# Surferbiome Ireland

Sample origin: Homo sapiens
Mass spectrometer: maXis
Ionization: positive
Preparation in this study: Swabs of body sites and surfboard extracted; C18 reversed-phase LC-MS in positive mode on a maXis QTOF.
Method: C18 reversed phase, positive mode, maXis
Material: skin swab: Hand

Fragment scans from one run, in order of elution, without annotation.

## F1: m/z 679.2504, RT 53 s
25-100%: m/z 337.1033, 365.1355, 366.1382
5-25%: m/z 338.1095
0-5%: m/z 163.0769, 165.1012, 328.9780, 337.1545, 366.2104, 367.1446, 385.9654, 459.1623, 492.0698, 519.9923

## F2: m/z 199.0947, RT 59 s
25-100%: m/z 97.0643, 99.0433, 107.0849, 109.1000, 141.0873, 142.0855, 144.0112, 147.0905, 153.0514, 155.0775, 157.0862, 159.0004, 183.1000, 199.0919

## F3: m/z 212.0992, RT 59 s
25-100%: m/z 105.0331, 149.0601
5-25%: m/z 106.0413, 125.0567, 129.1578, 150.0638, 151.0411, 181.0813, 195.1240
0-5%: m/z 111.0793, 135.0798, 173.0670, 192.0520, 195.0699

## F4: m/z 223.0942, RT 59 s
25-100%: m/z 113.0362, 117.0551, 141.9599, 147.1146, 161.0952, 167.0660, 167.1046, 171.1112, 178.1190, 187.0575, 187.0890, 195.0665, 205.1180, 223.0960

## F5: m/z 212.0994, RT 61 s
25-100%: m/z 105.0329, 149.0591
5-25%: m/z 150.0622, 151.0376, 158.9929, 167.0676, 195.0664
0-5%: m/z 97.0251, 126.0635, 131.0966, 135.0821, 155.1192, 165.0817, 193.1271

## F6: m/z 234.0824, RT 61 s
25-100%: m/z 155.8057, 163.0793, 199.0983, 201.1460, 205.0411, 234.0810
5-25%: m/z 105.0337, 146.9699, 153.0981, 174.0621, 181.0851, 200.1003, 207.7627, 217.1064

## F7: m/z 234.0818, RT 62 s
25-100%: m/z 88.1114, 97.0251, 105.0296, 137.0577, 141.0897, 180.1063, 187.0493, 187.0956, 216.0995, 217.0752, 217.1059, 218.0911, 225.0771, 234.0826

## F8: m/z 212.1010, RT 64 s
25-100%: m/z 105.0324, 149.0599
5-25%: m/z 150.0642, 151.0422, 195.1226
0-5%: m/z 85.1016, 89.0618, 102.0763, 125.0614, 151.1099, 153.0555, 179.0567, 191.0616, 193.1309

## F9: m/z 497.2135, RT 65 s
25-100%: m/z 337.1039, 338.1054
5-25%: m/z 97.0270, 157.0812, 185.0828, 197.0900, 267.1635, 270.1512, 299.1140, 317.1272, 337.1874, 339.1100, 348.1451, 365.1302

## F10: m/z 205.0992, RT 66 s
25-100%: m/z 119.0899, 123.0817, 142.9945, 146.0588, 146.0749, 150.0611, 151.0798, 159.0901, 169.0859, 169.1253, 187.0952, 188.0696, 188.0971, 189.1021

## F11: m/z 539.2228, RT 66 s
25-100%: m/z 225.1126, 337.1036, 338.1078, 365.1378
5-25%: m/z 142.9422, 155.0648, 223.0895, 271.1030, 294.0170, 315.1234, 339.1060, 365.1916, 404.1065, 411.0894

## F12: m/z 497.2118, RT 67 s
25-100%: m/z 337.1035
5-25%: m/z 89.0657, 185.0801, 186.0857, 191.0811, 197.0820, 223.0867, 267.0469, 287.1657, 300.1743, 311.1417, 338.1089, 365.1397, 407.0653

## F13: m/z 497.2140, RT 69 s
25-100%: m/z 337.1042, 338.1067
5-25%: m/z 178.0688, 185.0821, 186.1155, 194.0582, 197.0764, 217.0651, 248.0311, 266.0603, 284.9199, 295.1124, 311.1454, 381.0995

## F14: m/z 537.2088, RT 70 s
25-100%: m/z 225.1089, 337.1054, 338.1089
5-25%: m/z 202.0832, 207.0987, 219.0644, 222.1552, 297.1349, 303.9293, 321.9778, 325.1889, 365.1334, 388.0457, 534.8698

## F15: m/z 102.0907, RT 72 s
25-100%: m/z 88.0238, 97.0271, 102.0917

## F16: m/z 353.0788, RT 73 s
25-100%: m/z 114.0918, 149.0621, 177.0887, 177.1169, 209.0802, 246.2405, 247.9591, 273.1034, 316.1407, 320.0654, 334.0851, 337.2244, 351.1766, 353.0764

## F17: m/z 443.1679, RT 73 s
25-100%: m/z 132.1021, 233.0799
5-25%: m/z 128.0781, 151.1810, 163.0770, 165.1320, 201.1632, 210.0874, 225.0744, 227.0859, 233.1164, 247.1053, 260.1887, 274.0667

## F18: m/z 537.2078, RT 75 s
25-100%: m/z 225.1109, 337.1072, 338.1117
5-25%: m/z 163.0845, 189.9478, 221.0899, 223.0836, 234.0885, 271.8563, 307.1537, 337.1658, 339.9712, 343.1232, 365.1363

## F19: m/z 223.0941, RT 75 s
25-100%: m/z 101.0606, 119.0833, 120.0788, 143.1037, 155.0721, 161.0573, 181.1267, 187.0927, 189.1102, 190.0928, 191.0752, 205.0435, 207.1349, 223.0942

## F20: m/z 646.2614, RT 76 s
25-100%: m/z 149.0581, 315.1223, 337.1060
5-25%: m/z 148.8580, 213.0565, 316.1283, 331.1488, 333.1696, 338.1078, 345.1251, 366.0084, 446.1740, 471.1658, 479.0384

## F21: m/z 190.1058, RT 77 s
25-100%: m/z 83.0493, 111.0751, 125.0856, 127.0721, 130.1061, 137.0647, 143.0681, 144.0017, 155.0699, 155.1037, 162.0543, 167.9738, 173.0460, 173.0820

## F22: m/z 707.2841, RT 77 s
25-100%: m/z 188.0674, 316.0626, 317.0705, 365.1345, 366.1398, 385.0049, 469.1746, 499.4918, 503.0548, 546.1548, 640.9713
5-25%: m/z 133.0200, 198.0848, 239.0596

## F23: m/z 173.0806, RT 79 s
25-100%: m/z 82.0127, 95.0828, 97.0623, 109.1000, 111.0437, 114.0912, 116.1022, 133.0727, 137.0636, 143.9946, 155.1080, 156.1061, 157.0819, 173.0791

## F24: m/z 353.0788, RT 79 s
25-100%: m/z 131.1490, 144.1377, 183.1060, 203.9581, 239.0905, 239.1212, 291.1845, 297.2228, 307.2477, 309.0937, 327.1992
5-25%: m/z 195.0653, 245.1155, 265.0785

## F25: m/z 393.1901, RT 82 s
25-100%: m/z 183.0955, 233.0782
5-25%: m/z 109.1062, 185.0970, 190.0491, 196.1257, 205.0924, 222.0811, 234.0815, 236.0939, 249.0517, 302.0987, 306.1059, 337.1109

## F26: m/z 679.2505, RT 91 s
25-100%: m/z 337.1039, 365.1362, 366.1423
5-25%: m/z 338.1038, 366.1921, 367.1467
0-5%: m/z 164.0811, 267.0435, 305.0532, 313.0661, 337.1833, 339.1119, 367.2382, 461.0085

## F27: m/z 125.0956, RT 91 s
25-100%: m/z 84.0505, 107.0880, 108.0437, 125.0943

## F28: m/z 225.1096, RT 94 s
25-100%: m/z 105.0336, 155.0696, 167.0710, 184.0599, 185.9877, 191.1384, 209.1575, 225.1084
5-25%: m/z 117.0529, 161.0422, 177.9545, 181.0785, 196.9505, 209.0856

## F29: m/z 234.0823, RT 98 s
25-100%: m/z 118.0878, 154.0937, 215.0894, 216.1572, 217.1045, 234.0799
5-25%: m/z 110.1283, 123.0444, 125.0947, 159.0684, 183.1338, 198.0992, 199.0936, 207.0246

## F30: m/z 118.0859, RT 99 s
25-100%: m/z 118.0851
5-25%: m/z 102.0524

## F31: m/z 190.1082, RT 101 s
25-100%: m/z 109.0814, 111.0438, 121.9685, 137.0581, 145.0837, 153.9506, 155.1056, 157.0939, 163.0263, 163.0466, 172.1427, 173.0800, 180.9666, 190.1113

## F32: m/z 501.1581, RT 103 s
25-100%: m/z 149.0562, 193.0896, 199.1413, 227.0860, 231.0422, 233.0737, 267.1575, 304.1134, 316.9827, 323.2242, 369.1229, 453.9555, 501.1612
5-25%: m/z 327.1278

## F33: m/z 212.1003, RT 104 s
25-100%: m/z 105.0335, 149.0602
5-25%: m/z 79.9860, 95.0840, 102.0605, 105.0686, 135.0432, 135.0824, 149.0938, 150.0658, 167.0690, 172.0568, 193.1346, 195.0999

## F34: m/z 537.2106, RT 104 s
25-100%: m/z 337.1055
5-25%: m/z 168.1189, 185.0812, 223.0951, 225.1114, 233.0871, 238.9558, 253.0562, 338.1102, 351.1196, 358.0744, 365.1373, 366.1372, 499.1333

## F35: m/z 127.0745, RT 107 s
25-100%: m/z 81.0688, 83.0893, 85.0651, 99.0801, 100.0740, 107.9549, 109.0648, 127.0778

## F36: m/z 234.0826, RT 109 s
25-100%: m/z 97.0624, 105.0317, 125.0612, 128.9840, 153.0934, 157.0921, 159.0256, 179.1048, 198.1241, 199.0942, 199.1327, 217.1151, 217.1400, 234.0859

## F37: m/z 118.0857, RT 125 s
25-100%: m/z 118.0854
5-25%: m/z 117.1014, 118.0618, 118.1028

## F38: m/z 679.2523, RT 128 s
25-100%: m/z 337.1069, 365.1361
5-25%: m/z 185.0823, 237.1123, 299.1454, 305.1124, 312.3878, 336.4072, 338.1078, 366.1401, 367.2080, 369.1914, 402.1591, 496.1869

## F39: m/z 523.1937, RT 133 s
25-100%: m/z 209.0799, 337.1056
5-25%: m/z 167.0739, 185.0811, 193.1612, 195.1011, 199.1047, 251.1251, 283.1272, 320.1756, 338.1089, 339.1028, 369.1149, 506.7467

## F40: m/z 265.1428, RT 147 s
25-100%: m/z 123.0773, 189.0929, 193.0826, 229.1467, 249.1134, 265.1434
5-25%: m/z 86.0948, 86.9527, 99.0442, 109.0646, 171.0384, 201.1144, 217.1615, 248.1379

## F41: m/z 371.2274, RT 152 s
25-100%: m/z 89.0578, 130.0472, 133.0848, 135.0452, 163.1022, 173.0958, 177.1131, 187.1146, 194.0545, 255.1501, 337.1620, 339.1054, 369.1837, 371.2310

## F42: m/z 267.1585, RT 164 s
25-100%: m/z 249.1124, 267.1566
5-25%: m/z 157.0862, 159.0810, 185.1232, 187.0759, 192.0758, 204.0786, 213.1114, 227.1308, 231.1378, 249.1454, 250.1172, 251.1246

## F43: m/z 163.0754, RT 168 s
25-100%: m/z 105.0360, 119.0249, 145.0510, 152.0597, 163.0769
5-25%: m/z 91.0635, 97.9870, 98.1032, 106.0365, 111.1003, 123.0829, 131.0536, 151.0515, 153.0688

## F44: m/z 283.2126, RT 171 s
25-100%: m/z 112.0867, 267.1706, 283.2135
5-25%: m/z 99.0428, 113.0926, 123.0412, 123.0786, 149.1007, 165.0909, 183.1062, 247.1337, 251.1272, 265.1456, 266.1499

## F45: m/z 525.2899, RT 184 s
25-100%: m/z 227.1282, 245.1390, 263.1486, 327.1618
5-25%: m/z 137.0599, 151.0381, 171.1025, 181.0500, 189.1142, 246.1424, 267.1613, 285.1301, 295.1294, 328.1631

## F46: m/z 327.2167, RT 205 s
25-100%: m/z 97.0644, 109.0639, 125.0958, 133.0987, 151.1130, 153.0918, 165.0889, 167.1066, 185.1296, 213.0973, 311.1899, 325.1963, 325.2534, 327.2137

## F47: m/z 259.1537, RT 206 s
25-100%: m/z 121.1006, 123.0792, 123.1164, 139.1103, 181.1203, 183.1046, 187.1346, 203.1291, 207.1404, 243.1577, 259.1528
5-25%: m/z 111.0416, 133.1032, 241.1461

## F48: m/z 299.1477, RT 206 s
25-100%: m/z 123.0840, 159.0782, 183.1038, 205.1233, 223.1358, 225.1110, 265.1409, 281.1744, 282.1789, 283.1565, 284.1576, 299.1443
5-25%: m/z 151.1116, 227.1317

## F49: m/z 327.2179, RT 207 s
25-100%: m/z 85.0651, 99.0441, 125.0962, 127.1114, 147.1133, 167.1090, 167.1397, 169.0855, 187.1122, 291.1995, 293.1812, 309.2018, 325.1974, 327.2202

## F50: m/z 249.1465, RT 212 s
25-100%: m/z 249.1483
5-25%: m/z 101.0612, 110.0280, 111.0815, 121.0634, 137.0959, 145.0629, 163.1176, 173.1325, 185.1567, 205.1951, 215.1277, 237.1061, 245.0347

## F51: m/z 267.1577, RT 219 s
25-100%: m/z 267.1565
5-25%: m/z 91.0559, 95.0519, 135.0787, 141.0922, 147.0786, 151.1126, 183.1021, 193.0867, 193.1364, 247.1334, 249.1106, 251.1255, 251.1651

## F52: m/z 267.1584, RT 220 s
25-100%: m/z 249.1448, 251.1674, 267.1568
5-25%: m/z 127.0768, 134.0355, 165.1295, 167.0766, 170.0574, 183.1053, 209.1173, 209.1637, 231.1370, 237.1645, 250.1508

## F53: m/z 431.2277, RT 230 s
25-100%: m/z 125.0622, 125.0928, 139.0752, 169.1235, 199.1299, 207.1388, 227.1305, 245.1362, 287.1481, 288.1546, 411.2335, 413.2206, 429.2418, 431.2241

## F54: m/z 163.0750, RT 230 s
25-100%: m/z 105.0335, 163.0777
5-25%: m/z 119.0596, 127.1058, 131.0443, 137.0090, 145.0621, 160.1053

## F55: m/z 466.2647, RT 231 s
25-100%: m/z 133.0871, 141.0929, 151.0743, 167.0705, 217.1431, 225.1107, 227.1299, 245.1383, 305.1630, 413.2213, 429.2113, 430.2150, 431.2289, 432.2307

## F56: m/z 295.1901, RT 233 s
25-100%: m/z 95.0439, 98.0656, 123.0835, 125.0579, 135.1120, 137.1367, 143.0561, 155.1065, 165.1291, 181.1160, 193.0697, 209.1164, 210.1178, 295.1871

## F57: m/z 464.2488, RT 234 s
25-100%: m/z 139.0734, 151.0757, 167.0671, 217.1365, 227.1279, 241.1070, 245.1380, 246.1520, 346.2081, 411.1962, 429.2093, 431.2225, 447.2518, 448.2660

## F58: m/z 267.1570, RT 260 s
25-100%: m/z 167.1071, 267.1565
5-25%: m/z 95.0856, 127.0788, 139.0758, 141.0873, 143.1086, 153.0982, 159.1258, 165.1292, 171.1008, 179.1099, 249.1834, 251.1673

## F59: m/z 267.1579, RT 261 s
25-100%: m/z 95.0809, 249.1631, 267.1591
5-25%: m/z 105.0684, 107.0912, 109.0981, 114.0955, 116.0745, 123.0818, 163.0821, 196.1008, 206.0702, 238.1081, 249.1550

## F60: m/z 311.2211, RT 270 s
25-100%: m/z 99.0763, 149.0962, 155.1070, 173.1264, 189.1626, 277.1810, 277.2202, 292.1985, 293.2125, 294.2156, 295.1878, 295.2294, 309.2014, 311.2188

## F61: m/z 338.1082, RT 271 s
25-100%: m/z 149.0588, 338.1082
5-25%: m/z 105.0318, 167.1075, 171.1142, 183.1402, 189.9974, 226.1076, 261.1860, 284.1088, 301.2120, 331.1019, 335.1181, 336.2621

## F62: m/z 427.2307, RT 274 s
25-100%: m/z 427.2305
5-25%: m/z 149.0604, 163.0416, 183.1036, 187.1096, 195.1376, 197.1157, 209.1207, 275.2036, 393.2259, 393.3073, 394.2602, 411.2324, 425.2184

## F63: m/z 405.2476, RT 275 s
25-100%: m/z 97.1005, 111.0774, 139.0535, 143.1041, 151.0705, 167.1049, 171.1020, 217.1453, 258.0833, 277.2187, 369.2286, 387.2404, 403.2194, 403.2593

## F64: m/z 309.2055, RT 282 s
25-100%: m/z 109.0981, 157.0791, 211.1464, 275.2089, 292.1978, 293.2115, 309.2037
5-25%: m/z 93.0682, 153.0862, 257.1941, 283.0276, 288.6805, 291.1951, 307.1888

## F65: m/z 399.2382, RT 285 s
25-100%: m/z 99.0441, 121.0965, 123.0446, 170.0862, 183.1352, 209.1162, 227.1328, 230.2365, 246.1380, 247.0964, 300.1093, 365.2510, 379.2520, 381.2643

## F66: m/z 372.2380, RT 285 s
25-100%: m/z 107.0832, 149.0596, 167.1072, 169.1231, 182.1051, 183.1001, 189.1097, 193.1274, 227.1381, 353.1927, 355.2148, 355.2632, 356.2119, 356.2671

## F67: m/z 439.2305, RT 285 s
25-100%: m/z 439.2316
5-25%: m/z 99.0843, 125.1000, 137.0940, 151.1139, 183.1014, 203.0456, 223.0944, 239.1482, 406.2643, 419.2534, 422.2624, 423.1928, 437.2520

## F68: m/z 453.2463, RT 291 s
25-100%: m/z 227.1293, 453.2483
5-25%: m/z 107.0880, 124.0761, 148.0709, 159.1157, 163.1149, 195.1026, 195.1372, 228.1302, 231.1415, 251.1258, 433.2594, 451.2634

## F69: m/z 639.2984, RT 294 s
25-100%: m/z 639.3003
5-25%: m/z 136.1194, 225.0712, 337.1013, 407.2059, 415.2318, 432.2324, 437.2178, 603.3336, 623.3384, 623.3724, 637.2958, 637.3575, 637.3969

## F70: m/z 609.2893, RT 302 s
25-100%: m/z 609.2872
5-25%: m/z 173.0841, 197.0756, 207.1335, 209.0805, 213.1079, 365.1373, 421.1873, 437.2124, 438.2208, 572.3167, 573.3522, 573.3903, 607.3074

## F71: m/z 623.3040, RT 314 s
25-100%: m/z 623.3025
5-25%: m/z 165.0884, 209.0759, 227.1294, 233.0745, 261.1096, 267.1573, 275.1273, 387.2444, 437.2093, 586.3474, 620.3000, 620.3459, 621.4102

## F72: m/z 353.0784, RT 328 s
25-100%: m/z 119.0877, 149.1323, 171.1113, 175.1549, 221.1519, 223.1310, 249.1403, 251.2060, 261.2167, 279.2342, 289.2307, 334.2774, 351.2131, 353.0789

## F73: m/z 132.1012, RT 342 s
25-100%: m/z 86.0959, 132.1017
5-25%: m/z 87.9250, 100.0323, 113.0596

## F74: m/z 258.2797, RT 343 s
25-100%: m/z 258.2797
5-25%: m/z 193.1930, 211.2035, 240.2715, 241.2720
0-5%: m/z 93.0681, 95.0840, 97.1005, 106.0550, 117.0919, 134.1040, 164.0822, 221.1914, 239.2008

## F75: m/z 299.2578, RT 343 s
25-100%: m/z 95.0842, 109.1033, 122.1135, 125.1303, 141.1283, 150.1344, 261.2182, 263.0536, 264.2381, 280.2384, 281.2427, 281.2712, 282.2771, 299.2611

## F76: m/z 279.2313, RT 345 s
25-100%: m/z 153.0911, 165.1602, 167.1049, 279.2353
5-25%: m/z 110.1095, 112.1168, 114.1084, 165.1295, 173.1353, 181.1566, 205.1184, 227.1250, 243.2153, 263.2412

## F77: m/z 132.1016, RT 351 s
25-100%: m/z 86.0957, 132.1012

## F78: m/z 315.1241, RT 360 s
25-100%: m/z 149.0605
5-25%: m/z 105.0345, 150.0635

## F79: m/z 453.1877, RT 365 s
25-100%: m/z 453.1888
5-25%: m/z 137.0927, 155.0649, 157.0870, 163.0770, 166.9428, 167.1407, 228.1775, 283.1710, 390.9254, 397.6909, 435.3063, 438.3479, 451.2974

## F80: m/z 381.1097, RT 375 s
25-100%: m/z 121.1267, 123.0772, 177.1149, 337.2093, 350.2030, 363.3070, 381.1110
5-25%: m/z 133.0852, 142.1305, 156.1160, 187.1118, 260.8171, 335.2811, 361.2778

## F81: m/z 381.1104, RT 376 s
25-100%: m/z 134.0606, 149.1371, 195.1220, 204.0859, 262.1158, 263.2348, 321.2896, 327.1848, 349.2105, 363.2718, 363.3149, 365.3092, 379.1922, 381.1122

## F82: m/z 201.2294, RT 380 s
25-100%: m/z 201.2300
5-25%: m/z 85.1224, 89.0791, 101.0871, 103.0977, 109.1242, 111.1074, 117.1179, 131.1341, 135.1434, 165.1353, 181.2001, 183.1753, 186.9413

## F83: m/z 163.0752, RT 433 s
25-100%: m/z 105.0346, 145.0176, 163.0774
5-25%: m/z 90.1062, 103.0489, 125.9834

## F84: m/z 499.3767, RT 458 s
25-100%: m/z 121.1042, 134.0929, 170.1166, 175.1478, 189.1644, 191.1821, 215.1276, 439.3578, 440.3531, 480.4078, 481.3456, 482.3847, 497.3572, 499.3737

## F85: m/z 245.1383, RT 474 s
25-100%: m/z 109.1043, 125.0955, 171.1051, 189.1324, 245.1409
5-25%: m/z 121.1160, 126.0927, 143.1159, 164.0914, 184.1088, 188.9711, 189.1135, 209.1205, 227.1293

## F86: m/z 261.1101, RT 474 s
25-100%: m/z 261.1103
5-25%: m/z 87.0419, 121.1029, 133.0981, 138.1725, 171.1036, 183.1391, 191.1415, 207.1389, 210.1595, 227.1339, 237.1032, 243.1261, 244.0153

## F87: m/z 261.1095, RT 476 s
25-100%: m/z 261.1109
5-25%: m/z 87.0416, 109.0624, 109.0956, 125.0898, 139.0755, 149.0980, 187.1224, 191.0997, 209.1557, 226.8576, 227.1601, 243.0405, 246.8421

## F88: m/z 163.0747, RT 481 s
25-100%: m/z 105.0318, 141.7351, 163.0737

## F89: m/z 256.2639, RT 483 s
25-100%: m/z 256.2654
5-25%: m/z 105.0346, 133.9917, 135.1239, 163.0735, 169.2055, 182.1799, 185.1270, 221.1876, 238.2558, 239.1463
0-5%: m/z 97.1030, 237.1766, 241.1452

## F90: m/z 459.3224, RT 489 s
25-100%: m/z 459.3213
5-25%: m/z 239.1456, 415.3568, 441.3568, 457.3085, 457.3517
0-5%: m/z 87.0435, 99.0424, 137.1088, 159.0805, 221.2167, 396.9928, 429.2742, 442.3654

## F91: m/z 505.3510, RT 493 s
25-100%: m/z 283.2625, 505.3478
5-25%: m/z 81.0687, 95.0849, 149.0671, 151.1005, 313.2699, 463.3484, 464.3354, 469.3881, 470.3562, 481.3571, 503.2764, 503.3632
